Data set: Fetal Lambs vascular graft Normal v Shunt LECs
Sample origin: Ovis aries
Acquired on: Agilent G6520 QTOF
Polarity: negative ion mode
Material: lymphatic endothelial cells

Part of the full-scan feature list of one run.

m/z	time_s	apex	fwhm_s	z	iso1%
295.229	262	1.7e3	21	-	-
365.014	262	9.7e2	20	-	-
434.873	263	1.1e3	12	-	-
855.979	264	9.9e2	118	-	-
267.232	264	9.4e2	35	-	-
176.045	265	2.3e3	199	-	-
249.151	265	1.6e3	40	-	-
1176.234	265	1.2e3	158	-	-
1008.026	265	1.1e3	54	-	-
172.830	265	9.4e2	109	-	-
380.972	265	9.0e2	22	-	-
186.966	266	1.2e3	15	-	-
436.862	266	1.2e3	23	-	-
422.849	267	9.1e2	10	-	-
285.103	268	1.5e3	9	-	-
293.184	269	1.5e3	24	-	-
216.924	269	1.4e3	68	-	-
304.988	270	1.9e3	33	-	-
145.050	270	1.4e3	37	-	-
252.902	270	1.3e3	10	-	-
994.031	270	1.1e3	38	-	-
867.003	271	1.3e3	131	-	-
424.843	271	9.0e2	12	-	-
706.994	272	1.5e3	219	-	-
243.966	272	1.4e3	13	-	-
202.028	272	1.2e3	32	-	-
181.002	272	1.2e3	5	-	-
436.866	272	1.1e3	11	-	-
218.925	272	1.0e3	20	-	-
213.185	272	9.7e2	25	-	-
361.010	272	9.3e2	9	-	-
438.860	273	1.2e3	14	-	-
432.904	273	9.9e2	13	-	-
414.831	273	9.1e2	16	-	-
233.045	274	1.6e3	24	-	-
365.020	274	8.8e2	9	-	-
325.185	275	2.1e3	38	-	-
295.225	275	2.0e3	9	-	-
202.988	275	1.9e3	19	-	-
342.962	275	1.1e3	68	-	-
984.999	275	9.5e2	18	-	-
235.180	276	1.2e3	25	-	-
424.838	276	1.1e3	7	-	-
434.880	276	1.0e3	7	-	-
303.229	277	1.5e3	8	-	-
239.125	277	1.0e3	10	-	-
176.987	277	1.0e3	35	-	-
180.997	278	1.1e3	15	-	-
170.833	278	1.0e3	50	-	-
253.217	279	2.2e3	35	-	-
203.001	280	1.6e3	10	-	-
807.991	281	1.2e3	182	-	-
432.898	281	9.2e2	10	-	-
280.989	282	1.4e3	48	-	-
311.172	283	1.8e3	20	-	-
436.858	283	1.3e3	11	-	-
486.940	283	9.2e2	27	-	-
299.255	285	1.8e3	9	1	19
152.038	285	1.1e3	31	-	-
315.229	286	1.0e3	14	-	-
402.975	286	1.0e3	38	-	-
241.972	286	9.9e2	20	-	-
344.970	286	9.6e2	13	-	-
484.940	286	8.9e2	17	-	-
193.034	287	2.2e3	14	-	-
196.876	287	1.2e3	86	-	-
256.899	288	1.0e3	41	-	-
186.965	288	1.0e3	15	-	-
352.848	288	9.4e2	21	-	-
180.993	289	1.3e3	12	-	-
406.865	289	8.9e2	17	-	-
323.010	291	1.3e3	60	-	-
984.989	291	1.1e3	11	-	-
361.006	291	9.0e2	10	-	-
414.818	291	8.9e2	9	-	-
208.069	292	1.6e3	13	-	-
341.108	292	1.4e3	55	-	-
184.960	292	1.3e3	65	-	-
277.195	292	1.3e3	7	-	-
794.947	292	9.2e2	38	-	-
397.208	292	9.1e2	18	-	-
304.987	293	1.6e3	8	-	-
305.228	293	1.6e3	5	-	-
295.230	293	1.5e3	8	-	-
165.000	293	1.1e3	15	-	-
544.964	293	9.5e2	52	-	-
158.919	293	8.8e2	61	-	-
968.996	294	1.3e3	16	-	-
249.972	294	9.7e2	10	-	-
208.072	295	1.1e3	6	-	-
202.987	296	1.7e3	12	-	-
409.204	296	9.0e2	28	-	-
193.031	297	2.1e3	9	-	-
230.986	297	1.4e3	74	-	-
969.004	298	1.3e3	83	-	-
984.993	298	1.1e3	25	-	-
194.880	299	1.5e3	12	-	-
121.030	299	1.4e3	12	-	-
291.196	299	1.3e3	9	-	-
171.102	299	1.2e3	20	-	-
780.028	299	1.2e3	131	-	-
249.975	301	1.1e3	7	-	-
202.035	301	9.0e2	11	-	-
161.003	302	1.2e3	57	-	-
412.840	304	1.1e3	7	-	-
194.884	305	1.3e3	11	-	-
235.179	305	1.1e3	19	-	-
406.864	305	1.0e3	17	-	-
218.928	305	9.0e2	4	-	-
424.843	305	9.0e2	13	-	-
365.019	305	8.8e2	18	-	-
438.856	306	1.2e3	63	-	-
189.004	306	9.0e2	35	-	-
445.197	307	1.1e3	11	-	-
305.226	308	1.7e3	13	-	-
958.981	308	9.4e2	6	-	-
395.188	309	1.1e3	20	-	-
130.992	311	1.5e3	79	-	-
188.944	311	1.1e3	5	-	-
203.020	312	1.1e3	5	-	-
183.000	312	8.9e2	13	-	-
311.193	313	2.0e3	19	-	-
184.960	313	1.3e3	22	-	-
249.973	313	1.2e3	16	-	-
247.053	314	1.4e3	13	-	-
180.993	314	1.4e3	10	-	-
424.837	314	1.2e3	17	-	-
412.843	315	9.7e2	15	-	-
211.133	316	1.2e3	31	-	-
252.901	316	1.1e3	26	-	-
325.185	317	1.8e3	14	1	21
194.936	317	1.7e3	43	-	-
180.998	317	1.2e3	7	-	-
422.846	318	1.1e3	16	-	-
216.926	318	1.0e3	16	-	-
222.026	318	8.9e2	18	-	-
138.942	318	8.8e2	26	-	-
293.183	319	1.6e3	65	-	-
200.173	319	1.3e3	37	-	-
176.986	319	1.0e3	8	-	-
218.929	319	9.6e2	20	-	-
285.183	320	2.1e3	20	1	21
241.218	321	1.3e3	12	-	-
256.898	321	1.2e3	75	-	-
445.193	321	1.2e3	13	-	-
194.988	321	8.7e2	22	-	-
297.181	322	1.8e3	34	-	-
410.853	322	1.5e3	37	-	-
177.040	323	1.3e3	72	-	-
285.098	323	1.2e3	14	-	-
285.186	324	2.0e3	31	-	-
171.102	324	1.2e3	10	-	-
406.866	324	9.4e2	11	-	-
116.962	325	2.1e3	134	-	-
188.940	325	1.2e3	8	-	-
339.198	325	1.0e3	45	-	-
280.985	326	1.1e3	8	-	-
319.232	328	1.3e3	10	-	-
250.017	328	9.6e2	14	-	-
134.876	330	1.0e3	24	-	-
201.115	332	1.1e3	12	-	-
445.185	333	1.3e3	5	-	-
422.842	333	1.1e3	9	-	-
235.181	333	1.1e3	70	-	-
286.975	333	9.4e2	60	-	-
232.925	334	1.6e3	43	-	-
194.884	334	1.5e3	25	-	-
241.214	334	1.4e3	28	-	-
185.153	334	1.4e3	52	-	-
305.221	334	1.3e3	16	-	-
194.932	334	1.0e3	7	-	-
186.967	334	9.9e2	32	-	-
434.877	334	8.8e2	8	-	-
406.863	335	9.5e2	7	-	-
180.992	336	1.2e3	7	-	-
176.990	336	9.5e2	19	-	-
291.197	337	1.4e3	7	1	33
482.941	337	9.3e2	23	-	-
969.006	339	1.2e3	29	-	-
226.952	339	9.8e2	6	-	-
262.931	339	9.2e2	27	-	-
202.031	339	8.8e2	10	-	-
188.943	340	9.2e2	14	-	-
98.952	340	9.2e2	26	-	-
135.971	341	2.2e3	135	-	-
174.955	341	1.1e3	12	-	-
267.159	341	1.1e3	58	-	-
122.967	342	1.5e3	119	-	-
412.843	342	1.1e3	8	-	-
339.196	342	9.7e2	15	-	-
323.013	343	1.3e3	6	-	-
339.201	343	1.2e3	56	-	-
245.038	343	1.1e3	25	-	-
165.002	343	1.0e3	13	-	-
269.247	343	9.4e2	13	-	-
194.984	343	8.7e2	26	-	-
254.900	344	1.6e3	6	-	-
252.902	344	1.3e3	20	-	-
161.004	344	1.3e3	34	-	-
230.986	344	1.2e3	24	-	-
414.822	344	1.0e3	22	-	-
304.987	345	2.0e3	46	-	-
341.107	345	1.7e3	60	-	-
249.151	345	1.2e3	31	-	-
280.993	345	1.2e3	14	-	-
424.839	346	1.2e3	48	-	-
216.924	346	1.1e3	28	-	-
313.183	347	1.8e3	23	-	-
182.964	347	1.7e3	105	-	-
247.051	347	1.3e3	26	-	-
173.959	347	9.3e2	26	-	-
203.001	348	1.5e3	8	-	-
247.055	348	1.5e3	16	-	-
365.020	349	9.2e2	12	-	-
138.019	350	1.8e3	31	-	-
208.071	350	1.2e3	14	-	-
406.867	350	1.1e3	14	-	-
222.026	350	8.9e2	6	-	-
254.903	351	1.5e3	7	-	-
323.009	351	1.3e3	8	-	-
412.842	351	1.1e3	6	-	-
278.942	351	1.0e3	13	-	-
218.929	352	1.1e3	10	-	-
263.991	352	9.2e2	25	-	-
484.937	354	8.8e2	19	-	-
188.948	355	9.7e2	9	-	-
134.876	355	9.7e2	19	-	-
208.933	355	9.3e2	18	-	-
299.201	356	9.2e2	9	-	-
156.952	357	8.8e2	13	-	-
186.967	358	1.3e3	37	-	-
236.002	358	1.0e3	24	-	-
164.999	359	1.3e3	70	-	-
138.868	359	8.9e2	16	-	-
410.852	360	1.7e3	64	-	-
136.937	360	1.6e3	99	-	-
194.935	360	1.4e3	43	-	-
881.024	361	1.7e3	228	-	-
305.218	361	1.5e3	41	-	-
129.091	361	1.2e3	74	-	-
293.184	361	1.2e3	8	-	-
136.872	362	1.3e3	80	-	-
216.925	362	1.3e3	14	-	-
277.198	362	1.0e3	18	-	-
262.928	362	9.1e2	10	-	-
188.938	363	1.0e3	7	-	-
544.963	363	9.7e2	23	-	-
335.225	363	9.5e2	12	-	-
422.847	364	1.1e3	43	-	-
406.861	364	1.1e3	16	-	-
361.011	364	9.1e2	27	-	-
323.011	365	1.4e3	12	-	-
121.033	365	1.3e3	29	-	-
208.072	365	1.3e3	9	-	-
180.996	367	1.2e3	38	-	-
445.185	367	1.2e3	19	-	-
412.844	367	1.2e3	21	-	-
280.986	367	1.2e3	8	-	-
416.808	367	9.2e2	16	-	-
241.214	368	1.3e3	14	-	-
434.880	368	1.1e3	19	-	-
482.937	368	9.4e2	9	-	-
253.026	368	9.0e2	28	-	-
968.994	369	1.2e3	5	-	-
271.170	369	1.1e3	37	-	-
394.845	369	9.5e2	26	-	-
443.254	369	9.2e2	46	-	-
342.958	370	1.0e3	28	-	-
350.846	370	9.5e2	18	-	-
436.862	371	1.3e3	39	-	-
158.126	371	9.3e2	39	-	-
182.965	372	1.9e3	43	-	-
276.946	372	1.4e3	36	-	-
855.983	372	9.5e2	19	-	-
233.045	373	1.8e3	114	-	-
418.884	373	8.9e2	26	-	-
121.031	374	1.5e3	24	-	-
484.937	374	9.2e2	18	-	-
243.968	375	1.5e3	148	-	-
807.988	375	1.3e3	22	-	-
184.962	375	1.1e3	69	-	-
1032.983	375	9.8e2	124	-	-
406.861	376	1.3e3	9	-	-
181.001	376	1.2e3	6	-	-
189.001	376	1.1e3	22	-	-
158.919	376	1.0e3	59	-	-
335.222	376	9.6e2	19	-	-
1008.028	377	1.2e3	82	-	-
396.217	377	1.0e3	42	-	-
187.008	378	2.0e3	64	-	-
470.885	378	1.0e3	14	-	-
176.985	378	9.9e2	15	-	-
303.989	378	9.4e2	34	-	-
978.977	379	2.0e3	265	-	-
691.975	379	1.3e3	148	-	-
252.903	379	1.2e3	39	-	-
188.938	379	1.1e3	12	-	-
161.004	379	1.1e3	16	-	-
262.932	379	9.7e2	11	-	-
1161.970	379	9.4e2	230	-	-
605.998	380	1.8e3	123	-	-
278.941	380	1.6e3	8	-	-
969.004	380	1.4e3	18	-	-
908.052	380	1.4e3	99	-	-
130.992	380	1.3e3	27	-	-
286.974	380	1.0e3	43	-	-
172.830	380	9.1e2	18	-	-
202.029	381	1.3e3	32	-	-
196.876	381	1.2e3	40	-	-
194.985	381	1.2e3	23	-	-
958.971	382	1.8e3	83	-	-
408.860	382	1.7e3	189	-	-
867.006	382	1.5e3	92	-	-
445.192	382	1.4e3	15	-	-
994.030	382	1.3e3	64	-	-
177.039	382	1.2e3	38	-	-
256.897	382	1.1e3	21	-	-
134.874	382	9.3e2	31	-	-
285.101	383	1.5e3	16	-	-
247.055	383	1.5e3	21	-	-
174.955	383	1.2e3	41	-	-
438.856	383	1.2e3	52	-	-
297.241	383	1.1e3	16	-	-
305.219	384	1.9e3	13	-	-
445.207	384	1.2e3	8	-	-
295.226	384	1.1e3	34	-	-
254.900	385	1.7e3	40	-	-
185.151	385	9.8e2	14	-	-
209.005	385	9.5e2	49	-	-
544.967	385	9.2e2	21	-	-
235.180	386	9.3e2	6	-	-
319.229	387	1.6e3	127	-	-
241.215	387	1.4e3	7	-	-
855.972	387	9.5e2	8	-	-
426.835	387	9.0e2	46	-	-
605.994	388	1.7e3	7	-	-
277.204	388	1.1e3	11	-	-
325.184	389	2.2e3	61	-	-
311.170	389	2.1e3	62	1	25
323.011	389	1.4e3	19	-	-
402.977	389	8.8e2	29	-	-
265.147	391	1.8e3	39	-	-
291.200	391	1.7e3	31	-	-
882.997	391	1.5e3	133	-	-
241.218	391	1.4e3	31	-	-
129.091	391	1.2e3	11	-	-
1016.990	391	1.1e3	44	-	-
440.851	391	1.0e3	15	-	-
297.149	391	9.2e2	10	-	-
1040.037	392	1.9e3	178	-	-
278.945	392	1.8e3	44	-	-
1042.032	392	1.1e3	78	-	-
269.244	392	1.0e3	22	-	-
321.209	392	1.0e3	6	-	-
176.053	395	2.0e3	6	-	-
177.048	396	1.1e3	7	-	-
131.000	396	9.4e2	5	-	-
116.969	397	2.0e3	6	-	-
232.923	403	1.8e3	13	-	-
180.996	403	1.1e3	13	-	-
544.963	403	1.0e3	7	-	-
265.146	404	2.0e3	10	-	-
187.008	404	1.9e3	17	-	-
881.024	404	1.3e3	85	-	-
1040.043	404	1.2e3	7	-	-
177.040	404	1.1e3	6	-	-
161.006	404	1.0e3	9	-	-
194.985	404	9.9e2	15	-	-
305.215	405	1.9e3	8	-	-
203.017	405	1.5e3	6	-	-
323.007	405	1.2e3	7	-	-
436.859	405	1.1e3	6	-	-
201.113	406	1.4e3	13	-	-
285.101	406	1.3e3	13	-	-
1008.024	406	1.3e3	35	-	-
170.833	406	1.1e3	13	-	-
406.865	406	1.1e3	81	-	-
335.227	406	9.2e2	14	-	-
194.884	407	1.6e3	6	-	-
424.836	407	1.0e3	14	-	-
192.884	408	1.1e3	13	-	-
482.941	408	9.7e2	22	-	-
301.214	408	9.3e2	29	-	-
227.201	409	2.1e3	108	-	-
208.011	409	1.1e3	14	-	-
855.973	409	1.1e3	6	-	-
263.990	409	9.3e2	8	-	-
706.994	410	1.6e3	125	-	-
194.935	410	1.4e3	10	-	-
172.831	410	1.0e3	38	-	-
335.222	410	9.5e2	18	-	-
780.027	410	9.0e2	55	-	-
323.012	411	1.3e3	13	-	-
434.877	411	1.1e3	10	-	-
440.853	411	8.9e2	19	-	-
297.242	412	1.0e3	43	-	-
286.972	412	1.0e3	13	-	-
135.033	413	1.2e3	12	-	-
445.193	413	1.2e3	15	-	-
217.065	414	1.1e3	24	-	-
